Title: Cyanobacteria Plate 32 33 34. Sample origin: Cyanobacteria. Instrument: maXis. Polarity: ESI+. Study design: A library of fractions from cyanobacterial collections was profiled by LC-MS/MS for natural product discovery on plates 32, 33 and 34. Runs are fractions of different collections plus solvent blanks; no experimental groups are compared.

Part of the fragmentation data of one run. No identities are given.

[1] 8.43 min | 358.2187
358.2190:999 178.0680:422 164.0520:310 179.0738:218 326.1990:155 163.0469:119 324.1779:110 168.0861:92 342.2042:88 342.7057:85

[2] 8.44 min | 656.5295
339.2863:999 656.5281:327 109.1000:283 340.2922:148 581.3897:143 149.0997:104 411.2638:104 159.1151:99 639.5070:91 489.3064:86

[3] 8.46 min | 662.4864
662.4879:999 145.1021:263 315.1890:211 659.4288:163 109.1020:162 184.1278:161 161.0929:156 200.1623:148 141.0564:146 660.4290:138

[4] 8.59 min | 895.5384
895.5361:999 893.5221:301 696.4202:139 145.0993:85 449.2568:83 893.3636:67 299.1627:66 175.1376:65 697.4174:65 453.2835:64

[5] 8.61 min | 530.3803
530.3856:999 515.2444:928 500.2194:639 505.2635:456 516.2475:451 442.2181:277 207.0948:270 254.1044:234 431.2264:211 485.1948:209

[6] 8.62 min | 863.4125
863.4121:999 488.1900:491 409.2241:330 422.2313:301 244.1048:271 243.0990:200 454.2013:182 489.1870:180 266.0651:150 410.2260:137

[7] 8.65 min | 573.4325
573.4310:999 347.2211:195 571.3607:176 133.0997:94 145.1025:83 273.1427:78 348.2208:76 146.1127:71 570.5436:60 141.0607:56

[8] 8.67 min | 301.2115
258.2504:999 301.2094:712 240.2388:177 276.2603:171 259.2520:152 257.2483:126 110.1018:83 275.2582:50 277.2670:50

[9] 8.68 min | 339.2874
339.2862:999 337.3059:276 337.2694:107 178.0991:61 337.1066:59 219.1364:51 337.1670:50 239.2373:45 331.2170:37 301.2094:35

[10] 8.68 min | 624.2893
622.0289:999 624.2886:243 621.3945:112 555.2400:82 475.9975:81 476.2255:74 539.9952:68 163.1159:66 559.2360:60 289.9406:58

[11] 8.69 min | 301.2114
258.2503:999 301.2114:956 276.2603:325 259.2532:321 257.2475:296 240.2396:107 239.2367:98 275.2568:91 103.0769:61

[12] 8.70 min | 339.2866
339.2862:999 337.3060:280 337.2662:122 257.2466:114 301.2149:103 177.0934:101 313.1998:78 320.2974:74 337.1016:65

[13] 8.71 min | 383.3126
383.3120:999 381.2962:176 109.0646:59 381.2574:48 291.2684:46

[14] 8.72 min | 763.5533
763.5519:999 184.0723:171 760.5701:142 761.4796:92 343.2223:90 759.5865:87 422.2307:73 251.1584:69 760.4469:69 761.5748:67

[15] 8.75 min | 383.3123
383.3136:999 381.3282:90 381.2681:83 133.1005:71 166.0677:62 117.0668:44

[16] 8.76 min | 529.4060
529.4066:999 515.2421:875 500.2173:290 486.2033:178 250.1768:131 476.2260:95 215.1411:95 485.1935:94 471.2589:80 477.2536:76

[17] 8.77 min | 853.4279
853.4249:999 478.2056:630 244.1065:189 412.2445:139 299.1604:132 477.1957:122 444.2212:121 399.2263:119 446.2265:114 175.1346:108

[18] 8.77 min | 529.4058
529.4050:999 515.2431:911 500.2192:334 471.2538:223 487.2421:115 501.2277:115 486.2068:111 485.1940:97 505.2561:90 471.1818:80

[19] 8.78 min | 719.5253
719.5244:999 717.4514:174 137.0953:105 221.1865:105 716.5750:103 717.3989:91 399.2094:82 704.2830:81 223.1588:63 131.0844:62

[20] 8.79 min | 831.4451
831.4454:999 344.2554:232 376.2414:197 292.1891:185 455.2155:158 155.0705:152 408.2181:144 289.1782:143 154.0627:131 338.1740:124

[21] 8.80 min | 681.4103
681.4097:999 679.4236:62 621.4010:57 376.2430:56 450.2773:52 449.2833:51 678.4061:48 678.3452:47 467.2922:42 219.1530:40

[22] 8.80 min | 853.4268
853.4293:999 478.2029:318 426.2062:317 412.2432:260 413.2422:189 299.1678:165 479.2034:158 477.1957:149 244.1033:145 444.2155:123

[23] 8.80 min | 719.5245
719.5264:999 149.0234:89 703.2679:79 207.1317:78 716.3861:78 221.1887:72 283.1476:62 194.1389:61 339.2331:59 374.2145:54

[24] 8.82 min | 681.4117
681.4109:999 603.3793:62 621.3878:55 467.2801:52 381.7463:49 679.4114:48 665.4276:47 376.2472:46 217.1607:44 115.0743:43

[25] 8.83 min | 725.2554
725.2534:999 721.5522:91 147.1015:66 171.1149:60 250.1986:58 199.0781:56 395.3123:50 117.0945:48 149.0271:46 722.5155:45

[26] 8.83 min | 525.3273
525.3263:999 507.4217:185 522.5922:153 523.5967:99 153.0704:94 120.0586:81 121.1015:80 315.2885:72 107.0841:68 171.0811:65

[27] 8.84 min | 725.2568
725.2566:999 395.3132:82 175.1483:77 722.5378:76 723.4567:68 135.1151:65 353.3038:61 149.0220:58 420.2935:58 376.2258:58

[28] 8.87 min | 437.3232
437.3225:999 154.1221:113 172.1349:55 349.1908:47 173.1385:30 147.1148:29 155.0396:27

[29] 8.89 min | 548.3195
548.3187:999 210.0732:233 477.2626:204 503.2427:140 478.2679:93 505.2562:60 504.2408:45 448.2247:45 466.3139:39 434.2924:38

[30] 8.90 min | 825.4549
825.4545:999 525.3716:150 173.1165:128 823.4983:108 266.1792:101 548.3105:99 219.1641:97 676.0748:92 349.1557:81 511.3273:81

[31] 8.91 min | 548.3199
548.3198:999 210.0735:195 477.2636:108 505.2613:76 504.2524:59 478.2611:46 476.2151:46 137.0932:40 448.2136:38 434.2903:36

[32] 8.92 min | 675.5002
675.5006:999 673.4547:112 169.1005:101 360.2410:89 673.4014:79 237.1577:75 149.0979:65 598.3890:65 140.0543:65 131.0856:64

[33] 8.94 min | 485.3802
485.3805:999 482.3528:67 234.1408:58 483.3732:55 423.2240:37 445.3673:35

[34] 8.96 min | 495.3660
495.3662:999 185.0405:25 140.0697:13 242.2844:9 109.1009:8 145.1002:8 201.1307:8 163.1121:7 447.7948:7

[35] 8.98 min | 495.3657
495.3661:999 145.1017:16 135.1210:13 155.0947:13 105.0663:13 185.0431:11 242.2824:11 455.3486:8

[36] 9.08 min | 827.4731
827.4738:999 137.1048:96 117.0899:88 259.1728:84 621.4286:82 825.4617:81 145.1042:80 723.4782:75 823.5825:74 241.1552:70

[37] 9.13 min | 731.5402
200.1649:999 201.1679:152 173.1149:117 535.3425:116 145.0988:108 714.5228:102 115.0738:98 303.1962:95 175.1325:91 723.4901:86

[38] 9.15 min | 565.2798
565.2787:999 547.2712:132 461.2316:120 254.1008:86 516.2502:82 463.2050:66 479.2493:65 478.2292:61 449.1944:59 537.2802:58

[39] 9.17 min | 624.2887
624.2899:999 545.2546:593 622.0279:403 573.2504:370 546.2585:263 503.2403:225 605.2732:206 535.2702:167 564.2716:155 476.2206:122

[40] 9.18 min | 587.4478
587.4501:999 313.1769:141 397.2946:126 585.4517:93 159.1117:86 311.1454:76 329.1609:75 567.3962:68 141.0559:64 169.1005:60

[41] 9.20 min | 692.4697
692.4702:999 200.1645:88 201.1669:44 689.5179:37 422.2302:27 519.3301:24 310.3079:22 233.1158:21 672.4898:19 156.1358:18

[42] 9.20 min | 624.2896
624.2875:999 622.0296:897 545.2521:719 621.3914:489 546.2560:312 622.3981:281 573.2525:268 503.2412:236 605.2720:206 476.2194:186

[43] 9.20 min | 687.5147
200.1644:999 687.5157:263 670.4894:204 671.4902:112 201.1684:108 156.1364:65

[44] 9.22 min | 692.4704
692.4724:999 201.1659:113 381.2908:72 689.5606:65 200.1659:63 310.7083:59 689.5159:56 690.5049:54 145.1006:48 689.4398:47

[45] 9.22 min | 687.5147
200.1641:999 670.4847:161 687.5107:154 201.1662:113 671.4876:109 310.3075:86 685.4025:64 378.3026:55 156.1359:46 381.2906:41

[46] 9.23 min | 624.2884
624.2888:999 545.2532:683 622.0308:518 546.2550:309 573.2498:304 605.2739:241 422.2426:165 574.2521:139 622.3889:131 475.2068:129

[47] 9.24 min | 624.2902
545.2546:999 624.2897:672 546.2584:357 573.2493:343 605.2741:256 606.2791:140 574.2534:136 622.0287:132 564.2719:116 486.2064:88

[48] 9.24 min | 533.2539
533.2527:999 505.2563:194 461.2681:121 531.3262:81 506.2650:80 504.2118:77 474.2380:56 460.2133:51 431.2186:49 254.0978:47

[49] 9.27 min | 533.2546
533.2554:999 505.2601:191 506.2601:106 531.4556:85 461.2661:77 490.2373:66 474.2498:63 475.2454:62 433.2268:58 358.2267:56

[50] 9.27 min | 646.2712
200.1638:999 646.2764:296 201.1666:181 627.4622:164 626.4622:130 627.2549:100 374.2120:88 310.3021:87 483.2263:83 219.1370:81

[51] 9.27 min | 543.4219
543.4216:999 144.0880:46 168.0797:45 540.4010:44 130.0927:41

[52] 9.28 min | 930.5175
930.5129:999 926.5985:117 141.0904:84 161.1171:83 555.2422:82 231.1611:80 465.8409:76 149.0934:66 645.2629:60 701.5056:59

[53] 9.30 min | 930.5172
930.5135:999 555.2422:102 219.1620:93 251.1801:92 927.5771:91 928.5173:70 173.1172:65 698.4118:65 199.1046:55 195.1016:51

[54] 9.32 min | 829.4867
829.4844:999 827.4731:74 161.1198:46 495.3600:46 152.1118:37 219.1560:35 825.5456:34 157.1246:29 357.2265:29 473.3104:27

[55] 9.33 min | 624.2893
622.0281:999 545.2556:469 200.1629:420 624.2893:371 573.2511:256 546.2631:230 605.2733:193 606.2773:190 540.0107:151 503.2412:146

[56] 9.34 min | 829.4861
829.4856:999 827.4728:133 175.1338:58 103.0772:35 219.1566:34 621.4020:34 117.0906:34 101.0611:32 331.7289:31 91.0551:30

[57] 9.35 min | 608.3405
608.3406:999 403.2458:592 404.2462:464 173.0803:139 229.0481:118 605.4017:117 231.0661:112 380.1855:112 344.1926:91 197.0758:89

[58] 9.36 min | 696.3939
491.2979:999 696.3923:716 492.3036:279 523.2665:56

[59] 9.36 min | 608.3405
608.3398:999 403.2461:710 404.2493:174 405.2478:129 231.0680:95 291.1199:71 605.4131:70 229.0511:70 275.0319:59 331.1739:56

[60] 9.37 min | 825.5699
117.0901:999 807.4982:638 349.2506:459 823.6113:459 447.3014:449 621.4120:449 113.0595:411 626.3909:411 186.1253:402 297.1585:393

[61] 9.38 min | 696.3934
491.2978:999 696.3939:677 492.3011:340 493.3067:47 523.2688:43

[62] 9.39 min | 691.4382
206.1024:999 383.2793:604 363.2521:569 491.2982:542 319.2256:407 175.0964:381 689.5195:352 271.1539:347 131.0699:288 364.2561:157

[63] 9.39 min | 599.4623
200.1638:999 582.4360:346 583.4385:151 201.1659:99 584.4415:95 156.1361:91 583.5115:59 171.1201:47 599.4602:45

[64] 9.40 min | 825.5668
807.5032:999 115.0748:916 161.1132:899 233.1736:849 269.1643:843 723.4800:838 173.1120:810 159.1191:788 194.1410:782 665.4413:766

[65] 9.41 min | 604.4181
604.4180:999 182.0799:17 282.1701:16 285.1545:15 266.1720:15 200.1635:14 255.1454:14 151.1335:11 431.2728:11 406.2343:10

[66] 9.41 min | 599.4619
200.1644:999 582.4332:487 583.4354:108 201.1685:76 144.1035:70 156.1394:54 175.1480:52 432.7108:48 599.4536:41

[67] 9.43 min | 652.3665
447.2719:999 652.3675:852 448.2751:315 479.2390:76 387.2492:44

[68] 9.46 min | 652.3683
447.2721:999 652.3682:628 448.2751:327 449.2770:44

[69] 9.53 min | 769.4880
769.4827:999 233.1510:236 234.1561:159 767.4602:137 765.5407:101 235.1614:87 175.1316:81 549.3674:79 115.0762:73 173.1125:67

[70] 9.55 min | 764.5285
233.1534:999 764.5323:253 277.1808:176 234.1577:106

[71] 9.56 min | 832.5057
832.5010:999 829.4845:335 216.1419:306 830.4902:302 233.1724:221 203.1421:126 117.0907:116 376.2618:111 173.1211:97 157.1045:97

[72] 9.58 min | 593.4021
593.4018:999 313.1743:84 591.3942:81 338.1612:73 254.1015:51 311.1414:46 163.0378:44 419.2771:43 509.2464:43 209.1184:42

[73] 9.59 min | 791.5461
216.1420:999 791.5452:140 217.1440:139 218.1400:57

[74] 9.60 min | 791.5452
216.1425:999 791.5461:129 217.1453:125 218.1391:90

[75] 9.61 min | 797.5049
797.5015:999 216.1422:405 607.3838:320 175.1299:219 581.3749:213 795.4825:213 569.3819:189 665.4528:186 217.1440:180 231.1602:177

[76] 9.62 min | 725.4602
725.4617:999 234.1552:62 233.1540:58 722.4304:37 721.4970:37 722.5016:29 231.1626:27 277.1767:25 173.1108:23 175.1333:23

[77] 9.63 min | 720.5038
233.1537:999 720.5058:473 277.1783:240 234.1578:159 278.1813:57 717.4592:53

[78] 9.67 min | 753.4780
753.4785:999 537.3401:377 563.3553:306 217.1444:235 216.1405:195 218.1385:186 538.3405:139 564.3576:92 219.1442:41 433.2730:39

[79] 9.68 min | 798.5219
798.5198:999 796.5035:134 219.1698:101 175.1326:83 607.3934:71 794.5663:67 781.5325:55 737.5084:49 220.1725:47 117.0907:45

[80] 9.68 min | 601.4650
601.4652:999 599.4086:82 347.1928:75 200.1630:54 374.2133:52 391.2719:51 215.1051:50 345.1291:47 270.1179:44

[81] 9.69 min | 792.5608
219.1738:999 792.5618:816 249.1478:448 163.1116:322 216.1415:309 305.2118:187 277.2177:149 220.1774:137 233.1873:130 133.0640:89

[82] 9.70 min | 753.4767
753.4785:999 537.3417:687 563.3591:290 538.3443:187 217.1445:164 564.3589:159 216.1413:153 218.1375:121 473.2460:95 141.0556:90

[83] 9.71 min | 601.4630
601.4610:999 599.4247:156 275.1640:92 517.2828:81 207.0988:59

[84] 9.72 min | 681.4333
681.4351:999 173.1168:99 678.3810:94 447.2946:92 161.1172:90 679.4235:84 326.1662:83 175.1314:81 678.4501:79 289.1831:67

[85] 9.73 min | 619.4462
619.4517:999 254.1027:204 393.9737:183 540.0024:165 311.9471:155 617.4270:154 413.9814:141 617.5044:141 455.9755:128 415.9683:123

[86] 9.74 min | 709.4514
709.4526:999 493.3140:569 519.3301:393 494.3180:161 520.3320:130 216.1414:117 218.1380:101 217.1452:52 521.3349:42 495.3205:37

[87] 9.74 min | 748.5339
219.1745:999 216.1414:526 748.5343:489 249.1483:370 163.1113:318 220.1780:143 233.1890:104 305.2097:101 193.0864:89 277.2146:68

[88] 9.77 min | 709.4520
709.4518:999 493.3146:551 519.3290:413 494.3174:138 520.3328:132 216.1417:91 218.1387:72 217.1441:70 495.3215:30 521.3361:23

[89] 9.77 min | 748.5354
219.1749:999 748.5368:973 216.1419:679 249.1486:358 305.2100:340 163.1118:257 175.0965:169 193.0830:153 220.1778:143 217.1441:111

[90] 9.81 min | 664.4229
664.4200:999 449.2874:477 475.3026:238 216.1413:189 218.1394:165 450.2896:129 476.3041:116 217.1459:106 219.1683:49 662.4213:48

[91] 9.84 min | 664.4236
664.4238:999 449.2882:451 475.3042:228 216.1420:104 450.2913:88 218.1386:80 217.1443:62 476.3074:53

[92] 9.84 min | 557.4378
557.4389:999 109.1011:62 555.3845:49

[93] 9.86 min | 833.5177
833.5189:999 831.5032:184 175.1319:74 161.1162:72 389.2543:68 115.0750:62 621.4120:56 117.0932:55 216.1452:52 219.1539:51

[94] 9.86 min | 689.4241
689.4232:999 216.1417:400 321.1683:347 391.2448:116 217.1489:99 687.4977:87 289.1413:84 175.0996:78 233.1564:78 359.2172:76

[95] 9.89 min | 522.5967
522.5947:999 270.3167:48

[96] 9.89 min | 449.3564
449.3540:999 407.3495:370 376.3035:252 377.3063:145 408.3470:142 378.3001:66 392.3191:61 145.1079:46 377.2299:45

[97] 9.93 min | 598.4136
216.1420:999 217.1443:154 218.1386:69 160.0803:68 105.0717:58 149.0942:57 141.0952:56 277.2139:54 145.1035:49 121.0659:48

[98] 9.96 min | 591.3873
591.3852:999 589.4460:113 197.1310:95 419.2758:83 195.1004:71 134.1052:64 398.3020:62 117.0677:59

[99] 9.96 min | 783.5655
393.2973:999 413.2661:429 394.3009:257 414.2686:150 301.1411:58

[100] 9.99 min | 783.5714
393.2968:999 413.2658:424 394.3002:316 414.2697:103 395.3042:56 301.1419:55 117.0905:53 115.0761:50 219.1566:48 415.2722:45

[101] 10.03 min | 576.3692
576.3691:999 361.2331:295 387.2492:155 362.2370:90 216.1411:76 388.2532:49 211.0966:32 217.1437:29 218.1403:24 210.0913:19

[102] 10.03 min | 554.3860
216.1418:999 160.0798:225 217.1440:177 233.1886:102 218.1353:97 277.2101:79 552.4888:57 413.2713:52 191.1407:43 105.0662:41

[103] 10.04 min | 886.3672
609.2682:999 610.2654:396 494.5639:366 173.1152:365 147.0999:334 592.2708:324 608.2642:310 117.0904:309 723.4821:309 781.5312:254

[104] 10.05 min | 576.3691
576.3695:999 361.2341:263 387.2487:150 216.1391:109 362.2380:79 388.2546:78 218.1391:46 172.0940:28 240.0831:23 217.1445:22

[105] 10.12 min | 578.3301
578.3289:999 576.3686:624 361.2324:447 503.2433:259 535.2701:227 405.2063:193 504.2503:176 172.0958:139 209.1199:102 387.2523:101

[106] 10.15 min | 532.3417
532.3427:999 235.1668:143 530.4607:135 216.1425:134 529.4600:116 317.2089:102 530.4153:93 208.2052:70 343.2282:66 512.4315:61

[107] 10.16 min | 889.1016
887.5681:999 609.2663:436 610.2729:335 175.1331:330 103.0769:294 117.0888:273 591.2585:259 173.1163:234 219.1595:173 883.5944:154

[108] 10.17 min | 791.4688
791.4709:999 321.1649:405 563.3806:234 431.2809:230 175.1337:228 461.2136:216 117.0907:190 723.4764:189 447.2911:153 737.4979:152

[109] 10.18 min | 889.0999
887.5680:999 609.2692:554 591.2610:300 117.0918:213 610.2678:188 665.4434:181 781.5298:179 825.5459:171 161.1175:163 147.0994:150

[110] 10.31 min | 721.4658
361.2357:999 721.4648:609 362.2381:277 719.4014:108 443.1985:63 175.1325:52 444.1992:50 383.2190:48 718.5557:45

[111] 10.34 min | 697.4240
197.0379:999 360.3247:946 421.2160:795 361.3287:441 697.4227:387 422.2157:187 117.0899:117 241.0260:113 198.0411:94 161.1184:93

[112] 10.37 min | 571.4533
571.4536:999 569.4301:129 568.4272:111 172.0938:95 569.3668:89 193.1049:81 149.0967:77 173.1025:46 476.3657:46 134.1024:45

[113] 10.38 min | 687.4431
687.4434:999 291.1569:669 431.2056:142 419.2794:92 292.1606:60 491.3136:59 627.4207:52 221.1868:46 273.1516:46 563.3784:46

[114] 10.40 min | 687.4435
687.4443:999 291.1577:636 292.1597:106 431.2020:84 549.3620:65 419.2746:58 141.0538:53 352.3556:53 621.4224:49 208.1334:48

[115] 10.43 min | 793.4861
793.4867:999 791.5087:214 790.5471:205 505.3391:178 790.2807:176 309.2416:158 219.1593:150 447.2927:149 611.4597:143 790.7746:140

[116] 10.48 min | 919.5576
919.5582:999 591.2557:639 502.3488:281 115.0744:280 677.2947:255 623.2502:238 592.2596:188 624.2526:184 531.2353:182 659.2776:153

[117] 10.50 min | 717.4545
717.4531:999 321.1672:378 419.2789:100 322.1689:67 461.2152:59 665.4428:30 175.1304:28 361.2385:28 141.0556:27 420.2798:25

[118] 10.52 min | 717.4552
717.4553:999 321.1678:526 322.1704:95 461.2153:84 419.2774:79 398.2973:28 141.0555:26 633.4343:22
